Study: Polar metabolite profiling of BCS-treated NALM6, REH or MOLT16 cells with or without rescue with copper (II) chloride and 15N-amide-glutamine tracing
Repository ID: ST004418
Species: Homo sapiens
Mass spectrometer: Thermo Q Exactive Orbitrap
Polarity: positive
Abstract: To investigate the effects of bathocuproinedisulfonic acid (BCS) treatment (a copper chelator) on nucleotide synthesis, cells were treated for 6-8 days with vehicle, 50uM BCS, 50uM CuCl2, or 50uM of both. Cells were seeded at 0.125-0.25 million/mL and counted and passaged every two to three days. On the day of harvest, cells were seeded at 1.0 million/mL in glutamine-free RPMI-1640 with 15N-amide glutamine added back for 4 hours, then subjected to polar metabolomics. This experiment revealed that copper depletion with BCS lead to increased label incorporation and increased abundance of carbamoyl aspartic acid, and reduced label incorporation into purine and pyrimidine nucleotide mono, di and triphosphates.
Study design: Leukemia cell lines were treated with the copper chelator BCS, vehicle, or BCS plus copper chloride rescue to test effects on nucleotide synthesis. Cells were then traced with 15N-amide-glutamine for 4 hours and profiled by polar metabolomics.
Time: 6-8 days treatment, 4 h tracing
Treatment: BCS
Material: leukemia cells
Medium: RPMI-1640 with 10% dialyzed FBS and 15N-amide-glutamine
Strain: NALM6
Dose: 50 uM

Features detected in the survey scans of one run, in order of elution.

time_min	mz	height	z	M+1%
8.18	307.039	2.1e5	-	-
8.18	375.082	1.7e5	-	-
8.18	229.062	1.1e5	-	-
8.18	402.093	1.0e5	-	-
8.18	722.506	8.9e4	-	-
8.18	278.026	8.8e4	-	-
8.20	123.055	4.5e5	-	-
8.20	99.092	2.5e5	-	-
8.20	194.118	1.2e5	-	-
8.20	186.053	9.7e4	-	-
8.20	115.050	6.6e4	-	-
8.23	149.035	3.3e5	-	-
8.23	109.040	1.8e5	-	-
8.23	119.082	1.5e5	-	-
8.23	209.003	1.3e5	-	-
8.23	140.071	8.4e4	-	-
8.25	235.092	4.8e5	-	-
8.25	204.086	4.3e5	-	-
8.25	204.064	2.9e5	-	-
8.25	243.047	2.0e5	-	-
8.25	216.050	1.7e5	-	-
8.25	344.089	1.2e5	-	-
8.25	186.077	1.1e5	-	-
8.25	221.065	7.5e4	-	-
8.25	183.088	7.2e4	-	-
8.25	290.098	7.1e4	-	-
8.25	264.107	6.9e4	-	-
8.28	125.084	2.0e5	-	-
8.28	196.120	1.6e5	-	-
8.28	347.087	1.4e5	-	-
8.28	279.118	7.1e4	-	-
8.30	99.079	6.5e5	-	-
8.30	81.045	5.9e5	-	-
8.30	100.063	4.8e5	-	-
8.30	85.040	2.2e5	-	-
8.30	123.079	1.4e5	-	-
8.30	111.067	8.9e4	-	-
8.33	164.995	6.6e4	-	-
8.35	205.068	6.9e5	-	-
8.35	269.039	6.2e5	-	-
